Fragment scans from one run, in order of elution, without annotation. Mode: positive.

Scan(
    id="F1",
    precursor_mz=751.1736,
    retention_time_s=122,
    mz=[130.097,131.099,273.103,387.138,489.152,622.084,623.082],
    RelativeIntensity=[927,89,32,42,30,999,191]
)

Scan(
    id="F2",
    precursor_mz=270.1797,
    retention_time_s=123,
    mz=[98.069,141.078,164.131,165.116,182.144,183.127,184.132,210.144,211.125,212.127,213.131,270.179],
    RelativeIntensity=[38,156,61,286,80,296,74,331,999,133,35,297]
)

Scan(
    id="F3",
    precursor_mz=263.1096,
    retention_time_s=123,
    mz=[98.054,99.108,101.032,102.063,111.068,115.059,124.049,125.083,130.059,130.099,131.063,136.050,137.053,137.079,138.125,139.066,140.043,148.075,154.061,157.069,158.092,159.125,159.993,162.141,164.045,165.083,180.004,181.077,182.067,185.070,186.071,198.105,199.124,228.074,245.132,261.161],
    RelativeIntensity=[77,103,96,276,141,84,213,133,764,105,91,999,250,85,84,280,83,166,114,126,79,78,86,74,104,87,96,255,114,339,139,75,139,117,82,114]
)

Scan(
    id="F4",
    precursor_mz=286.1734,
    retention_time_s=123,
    mz=[95.095,102.063,110.079,122.064,128.079,136.027,136.089,138.105,139.062,145.079,147.099,155.095,161.073,163.986,165.080,171.094,171.131,180.125,181.083,181.113,182.120,191.106,191.198,196.135,199.121,200.129,208.125,209.107,210.118,211.126,227.123,228.124,269.141,270.144,284.315,286.175],
    RelativeIntensity=[38,40,67,50,45,47,37,64,207,39,38,64,33,57,68,35,39,91,87,999,126,49,40,32,110,35,83,497,65,38,529,146,39,38,31,245]
)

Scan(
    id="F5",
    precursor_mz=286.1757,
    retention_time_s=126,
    mz=[98.068,111.064,125.032,136.085,139.063,153.078,155.101,160.968,163.014,163.097,167.058,175.009,180.128,181.082,181.113,182.118,199.124,207.052,208.129,209.110,210.115,226.133,227.120,228.128,244.140,251.135,269.148,286.175],
    RelativeIntensity=[39,46,59,78,304,33,39,30,32,32,42,62,38,54,999,161,102,34,48,759,110,63,598,50,36,57,109,249]
)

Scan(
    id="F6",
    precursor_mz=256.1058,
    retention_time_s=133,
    mz=[95.037,108.962,111.103,114.980,123.076,123.103,124.050,125.055,145.023,151.066,156.093,158.995,162.036,164.098,165.108,167.116,171.083,177.142,182.093,192.099,193.116,196.088,202.989,210.096,220.992,227.022,241.000,254.083],
    RelativeIntensity=[80,52,40,52,41,56,999,209,40,68,42,64,67,53,74,58,53,51,47,50,51,51,87,46,55,45,67,45]
)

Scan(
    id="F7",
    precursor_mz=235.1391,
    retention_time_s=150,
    mz=[95.068,110.081,111.080,121.051,137.080,138.075,154.087,162.118,166.076,190.115,207.138,208.147,217.127,218.117,233.169,235.139],
    RelativeIntensity=[29,899,46,36,30,65,28,171,49,48,64,64,140,41,34,999]
)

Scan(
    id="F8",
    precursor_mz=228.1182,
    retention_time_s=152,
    mz=[99.076,120.090,132.115,134.932,141.077,141.113,142.090,148.951,166.958,169.076,169.116,169.940,172.104,186.956,187.088,194.960,199.152,200.121,202.984,211.093,212.968,216.943],
    RelativeIntensity=[31,31,34,31,999,40,84,64,39,183,33,33,33,53,35,43,42,68,63,338,55,40]
)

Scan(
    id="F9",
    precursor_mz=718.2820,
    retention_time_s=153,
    mz=[254.043,324.048,335.044,356.075,368.068,380.071,412.089,415.110,427.106,430.152,494.109,494.164,498.159,499.163,510.125,511.047,514.181,516.174,517.182,527.156,528.187,540.177,541.192,558.135,558.197,588.193,666.237,670.261,682.254,683.278,700.233,700.277,701.276,702.304,716.303,718.290],
    RelativeIntensity=[56,84,62,68,48,76,47,52,51,56,69,48,144,82,59,47,68,231,88,57,72,296,74,68,82,70,48,87,121,88,47,392,66,85,180,999]
)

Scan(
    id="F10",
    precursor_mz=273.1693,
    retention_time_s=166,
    mz=[114.064,115.067,116.080,118.988,131.988,135.090,140.083,140.102,141.078,142.098,143.075,144.077,145.057,145.076,146.074,158.095,165.121,165.999,174.077,192.999,202.051,202.976,209.145,211.125,212.126,213.132,215.168,216.085,216.902,227.160,229.105,233.145,236.166,256.155,259.008,273.172],
    RelativeIntensity=[62,52,666,52,64,58,46,58,55,310,57,999,57,183,52,45,87,67,49,52,63,48,138,244,375,60,57,52,52,110,60,49,46,62,62,107]
)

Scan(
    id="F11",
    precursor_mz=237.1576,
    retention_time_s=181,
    mz=[95.073,100.088,109.049,109.071,110.081,111.082,124.052,136.051,138.099,139.101,149.103,156.102,162.113,164.086,164.133,165.137,166.046,166.074,171.024,174.058,174.149,174.989,176.139,177.101,184.976,192.135,195.017,204.085,209.164,212.966,219.151,220.131,220.163,230.070,235.029,237.158],
    RelativeIntensity=[39,44,44,59,999,117,41,54,46,50,73,53,37,43,344,81,59,69,60,38,55,43,106,39,48,72,55,43,215,37,58,72,52,52,37,239]
)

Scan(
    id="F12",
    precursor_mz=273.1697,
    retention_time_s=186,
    mz=[116.079,123.070,127.061,137.040,138.980,142.096,144.079,145.024,145.088,146.973,166.965,168.127,173.111,174.995,179.085,184.971,185.036,195.159,202.977,208.096,209.144,211.167,212.124,222.980,224.949,226.131,227.121,240.987,256.920,258.996,273.168],
    RelativeIntensity=[186,52,46,54,55,142,999,45,35,34,37,60,51,47,45,44,36,36,46,41,52,70,70,50,42,36,37,41,40,75,109]
)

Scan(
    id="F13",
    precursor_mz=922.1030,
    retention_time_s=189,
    mz=[124.051,185.101,186.092,201.125,217.145,288.229,305.183,387.099,398.846,400.954,480.013,497.244,524.794,563.979,566.026,575.989,589.698,627.225,635.338,725.264,740.955,799.007,821.860,840.876,870.634,922.106],
    RelativeIntensity=[58,71,56,83,61,101,67,71,56,55,62,65,63,78,92,58,64,56,71,61,77,66,66,66,63,999]
)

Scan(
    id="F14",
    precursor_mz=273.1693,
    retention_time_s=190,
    mz=[98.067,113.080,114.064,116.082,137.044,142.097,144.079,145.084,151.095,154.059,158.093,164.098,168.956,173.091,174.093,201.937,202.992,204.961,209.147,213.128,214.122,215.136,226.096,227.160,228.992,238.921,258.995,273.170],
    RelativeIntensity=[40,39,33,299,30,62,999,113,35,34,41,37,36,37,35,36,54,34,109,33,34,30,33,38,30,35,47,60]
)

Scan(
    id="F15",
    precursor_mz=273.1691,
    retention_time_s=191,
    mz=[96.050,112.992,116.081,121.124,126.040,127.108,137.075,142.101,143.119,144.079,145.081,149.084,166.118,166.954,169.152,171.088,175.104,175.125,179.093,191.103,202.992,209.114,221.136,227.159,228.173,240.994],
    RelativeIntensity=[64,31,343,31,34,37,37,98,37,999,70,37,31,47,38,37,30,31,31,65,41,37,37,98,43,32]
)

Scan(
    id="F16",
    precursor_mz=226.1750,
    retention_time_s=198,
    mz=[95.093,97.079,98.069,108.089,109.095,112.042,112.082,123.069,125.080,126.092,136.124,139.100,141.080,149.077,153.078,153.152,154.089,155.094,164.119,166.064,166.960,167.099,176.949,178.091,181.146,182.045,182.153,183.147,200.984,202.986,207.947,209.146,210.144,211.135,212.977,226.174],
    RelativeIntensity=[33,59,58,50,42,66,51,34,999,85,98,83,123,35,114,44,490,131,64,33,52,42,44,35,284,40,55,35,45,65,38,748,191,60,49,88]
)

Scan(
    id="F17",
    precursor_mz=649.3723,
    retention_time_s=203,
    mz=[95.069,110.081,113.083,127.094,131.093,151.107,175.127,187.130,193.116,198.036,200.130,205.945,206.111,209.004,209.145,213.113,226.178,246.128,257.156,274.166,287.161,298.165,315.157,325.181,343.189,361.229,491.282,501.269,517.257,519.281,521.296,535.286,595.339,622.086,622.373,649.367],
    RelativeIntensity=[68,66,105,66,104,61,65,77,100,61,121,65,71,59,55,63,100,90,74,85,68,61,55,94,86,55,111,85,73,57,71,183,65,58,100,999]
)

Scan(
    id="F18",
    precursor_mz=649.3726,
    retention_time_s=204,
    mz=[114.058,127.101,164.933,183.128,185.109,197.110,200.121,211.131,215.131,223.122,226.173,228.119,249.072,256.146,274.167,287.155,305.145,307.179,325.172,333.171,343.198,346.135,367.174,404.249,415.246,455.015,455.261,491.300,492.282,501.279,535.283,622.067,631.365,632.366,633.326,649.373],
    RelativeIntensity=[62,157,56,58,55,52,61,52,72,51,50,95,47,67,47,75,46,61,90,81,105,46,54,77,50,47,95,107,50,101,150,55,66,47,71,999]
)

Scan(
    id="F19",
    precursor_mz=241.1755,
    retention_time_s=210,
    mz=[108.055,111.103,126.063,128.030,128.117,144.122,172.109,174.996,179.168,195.097,196.112,197.091,225.122,241.176],
    RelativeIntensity=[64,62,63,105,121,59,58,50,96,51,172,53,55,999]
)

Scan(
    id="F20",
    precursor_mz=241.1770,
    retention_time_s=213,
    mz=[113.083,136.049,137.038,139.119,146.057,151.074,154.062,157.109,166.067,178.973,179.064,179.132,181.064,183.046,195.124,196.076,196.113,197.028,197.096,198.118,202.122,225.095,226.182,241.176],
    RelativeIntensity=[101,85,66,52,75,52,78,70,84,56,88,59,86,66,55,74,72,58,78,65,89,55,65,999]
)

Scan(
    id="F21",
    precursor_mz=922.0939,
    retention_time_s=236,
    mz=[177.064,201.077,243.048,328.116,405.118,577.105,641.319,687.102,790.064,922.082],
    RelativeIntensity=[68,68,54,68,57,51,67,57,63,999]
)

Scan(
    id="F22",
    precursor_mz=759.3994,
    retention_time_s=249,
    mz=[95.055,104.086,128.086,129.064,130.072,136.074,146.095,147.079,154.098,195.072,200.109,214.125,215.083,217.082,217.109,218.118,232.139,233.140,234.118,234.767,236.135,239.091,248.138,256.146,259.120,326.169,336.185,342.182,346.054,364.184,378.214,379.209,382.222,400.134,622.083,623.074],
    RelativeIntensity=[39,53,88,41,37,37,75,49,79,42,51,106,45,43,37,72,999,61,246,47,38,83,74,62,43,40,45,88,42,47,104,46,35,35,116,46]
)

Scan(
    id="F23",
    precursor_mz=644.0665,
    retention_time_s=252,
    mz=[118.948,158.860,249.894,252.904,267.903,268.914,270.910,272.912,285.917,288.741,290.931,306.928,316.188,323.028,332.904,335.129,341.041,346.657,347.882,348.881,349.882,350.099,350.880,350.918,352.883,362.890,365.893,366.892,367.907,368.901,411.363,432.187,445.869,446.866,486.238,495.710],
    RelativeIntensity=[56,40,96,70,112,59,62,42,308,44,58,37,49,36,51,49,43,66,603,179,40,35,46,119,40,37,999,141,48,141,52,41,327,43,43,36]
)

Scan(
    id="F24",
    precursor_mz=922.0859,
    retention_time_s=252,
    mz=[173.209,218.967,234.937,240.935,332.916,350.927,366.159,372.946,374.870,405.044,416.896,417.906,430.901,432.948,435.977,438.876,450.260,453.982,484.299,528.887,533.906,576.349,609.964,628.047,922.093],
    RelativeIntensity=[140,46,84,67,62,117,40,43,31,38,115,41,145,43,54,47,32,42,38,32,53,33,34,29,999]
)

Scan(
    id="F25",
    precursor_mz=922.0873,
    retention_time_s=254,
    mz=[120.975,168.067,196.979,207.023,232.149,234.936,252.939,270.949,277.843,294.967,332.923,338.939,339.013,350.927,356.896,360.162,366.168,369.155,430.902,431.112,432.912,436.920,529.289,531.977,533.981,629.323,760.403,790.033,790.962],
    RelativeIntensity=[110,108,169,174,180,108,121,113,115,166,317,172,121,999,118,110,113,107,807,110,266,119,110,126,143,111,174,223,108]
)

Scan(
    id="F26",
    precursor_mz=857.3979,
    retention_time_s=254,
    mz=[104.086,128.071,146.097,188.105,190.165,198.127,216.103,218.130,232.141,233.136,234.124,236.133,248.134,252.119,253.111,253.135,260.148,319.184,342.190,367.171,369.869,378.213,379.224,386.223,431.225,435.158,445.878,467.866,483.269,484.241,509.324,529.279,613.765,622.379,629.328,629.385],
    RelativeIntensity=[70,57,53,70,48,48,47,52,999,77,111,136,68,84,110,105,50,67,180,47,48,200,51,48,46,60,55,92,320,66,52,62,62,53,67,48]
)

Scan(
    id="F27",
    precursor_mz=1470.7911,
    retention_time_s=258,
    mz=[196.978,294.965,392.951,394.951,490.940,492.935,588.928,590.936,686.908,688.905,784.899,882.880,980.873,1078.845,1274.818],
    RelativeIntensity=[843,889,999,30,595,43,441,48,326,49,325,114,83,42,49]
)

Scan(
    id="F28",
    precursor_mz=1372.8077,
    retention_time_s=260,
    mz=[98.994,153.042,196.977,294.917,294.963,392.951,394.960,490.934,492.950,588.925,590.940,686.911,784.878,784.911,882.880,980.879,1068.931,1078.811],
    RelativeIntensity=[42,31,814,40,680,999,50,623,32,380,44,189,57,108,92,73,33,32]
)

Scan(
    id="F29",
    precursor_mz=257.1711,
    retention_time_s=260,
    mz=[100.083,121.083,125.079,128.081,129.087,131.063,142.100,149.084,159.124,167.096,175.013,176.975,184.083,195.098,196.093,211.156,212.162,212.183,213.071,213.104,218.195,230.937],
    RelativeIntensity=[324,66,51,999,130,64,112,79,57,68,48,69,99,172,57,133,53,57,49,110,71,55]
)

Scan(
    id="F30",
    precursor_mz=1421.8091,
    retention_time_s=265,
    mz=[196.978,294.967,296.970,392.952,394.953,490.936,492.939,588.925,686.909,784.897,882.875,980.877,1078.865],
    RelativeIntensity=[999,766,33,696,37,556,39,490,219,223,134,74,34]
)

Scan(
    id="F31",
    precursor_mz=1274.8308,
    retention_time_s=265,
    mz=[98.995,196.980,294.964,392.953,394.961,490.936,545.211,588.925,686.913],
    RelativeIntensity=[89,579,820,999,39,372,37,233,80]
)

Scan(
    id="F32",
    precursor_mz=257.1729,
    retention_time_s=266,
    mz=[100.085,101.088,102.067,113.065,128.081,158.967,166.061,178.971,184.081,194.112,211.161,237.022,238.964,257.172],
    RelativeIntensity=[390,69,81,82,999,54,60,51,104,83,198,61,52,119]
)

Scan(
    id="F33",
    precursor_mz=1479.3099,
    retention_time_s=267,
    mz=[98.995,196.978,214.007,294.965,295.042,296.959,311.993,392.949,394.951,409.980,414.931,490.934,498.930,504.708,507.965,512.923,588.927,596.904,605.954,610.914,686.906,687.886,703.929,708.893,784.896,792.744,801.913,806.874,980.853,997.876,1002.829,1078.867,1095.868,1100.840,1291.871,1372.781],
    RelativeIntensity=[70,999,34,754,48,51,59,330,69,33,125,182,81,32,119,47,184,38,95,38,161,36,81,63,130,49,70,79,48,36,47,35,51,34,54,35]
)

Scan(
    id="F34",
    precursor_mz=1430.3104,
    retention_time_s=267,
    mz=[98.991,196.979,214.007,218.972,294.965,315.088,392.951,414.930,452.891,490.934,507.961,550.978,588.923,605.935,610.892,626.868,641.840,648.852,686.891,686.932,703.931,708.886,746.822,784.888,786.900,801.929,807.000,882.862,899.886,899.958,901.943,904.870,906.796,997.901,1002.832,1291.959],
    RelativeIntensity=[217,999,63,41,580,41,454,152,44,405,125,44,264,148,59,45,69,72,69,91,156,103,44,151,50,51,50,66,43,46,44,43,51,101,67,41]
)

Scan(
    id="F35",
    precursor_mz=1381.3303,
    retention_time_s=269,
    mz=[98.998,116.020,196.977,294.964,302.127,311.988,392.946,400.122,401.110,409.981,414.939,490.934,588.933,596.931,605.941,605.969,610.943,703.940,708.881,784.900,792.737,801.904,801.944,806.874,882.868,888.712,899.496,899.882,906.849,980.878,997.878,1002.829,1004.859,1047.430,1095.879,1198.712],
    RelativeIntensity=[61,49,999,564,70,57,182,40,44,48,81,195,70,64,73,68,48,89,76,63,51,89,66,121,55,41,41,60,51,38,98,39,39,40,91,38]
)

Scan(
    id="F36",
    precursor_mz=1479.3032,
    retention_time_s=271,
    mz=[98.994,196.979,198.978,294.963,311.989,392.950,409.977,416.904,489.218,490.943,492.934,507.964,548.157,588.923,596.918,605.944,610.916,686.897,708.886,710.862,784.894,801.924,806.892,882.900,899.905,901.863,904.863,906.840,988.693,997.904,1002.853,1078.867,1095.873,1100.834,1193.865,1198.829],
    RelativeIntensity=[54,999,63,634,80,773,126,43,45,302,47,207,50,196,49,73,83,57,110,47,96,67,63,49,75,49,57,69,46,83,81,51,136,62,64,53]
)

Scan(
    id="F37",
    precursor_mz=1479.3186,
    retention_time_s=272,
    mz=[130.061,196.980,212.247,216.077,218.920,294.961,296.973,311.988,316.944,392.956,409.964,490.931,504.190,507.957,512.910,588.919,605.952,686.919,703.936,708.920,783.991,784.893,785.882,786.883,801.919,801.995,806.869,890.716,899.902,980.885,997.901,1078.838,1095.878,1100.818,1193.827,1291.820],
    RelativeIntensity=[105,999,75,60,53,724,89,99,83,645,95,352,56,76,65,240,240,156,238,66,53,132,54,95,105,56,62,96,101,97,134,73,99,107,61,88]
)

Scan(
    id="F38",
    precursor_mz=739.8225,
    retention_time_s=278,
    mz=[152.042,248.123,250.030,267.914,268.917,285.912,286.893,286.935,336.908,345.897,347.885,348.008,348.881,363.902,365.900,367.902,416.916,443.860,445.864,447.179,447.880],
    RelativeIntensity=[42,44,59,61,38,82,44,38,35,72,498,38,81,97,999,96,188,61,713,34,47]
)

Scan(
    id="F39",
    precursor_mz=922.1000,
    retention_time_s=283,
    mz=[136.948,252.929,332.920,338.940,350.928,365.904,400.949,416.886,430.851,430.902,432.895,445.884,448.900,486.857,528.892,530.869,922.096],
    RelativeIntensity=[34,43,82,65,126,48,42,44,61,476,32,53,51,31,66,31,999]
)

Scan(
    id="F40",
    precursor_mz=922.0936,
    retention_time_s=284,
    mz=[196.978,270.928,274.938,288.927,288.968,313.120,332.921,345.051,350.885,350.925,416.842,418.894,429.171,430.906,433.922,448.917,480.278,528.898,532.856,922.100],
    RelativeIntensity=[44,36,34,35,43,50,70,32,49,277,39,53,33,428,45,76,33,51,40,999]
)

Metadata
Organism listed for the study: Colostethus panamansis
Acquired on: maXis
Setting: dorsal skin
Extract: ethyl acetate
Medium: R2A broth
Data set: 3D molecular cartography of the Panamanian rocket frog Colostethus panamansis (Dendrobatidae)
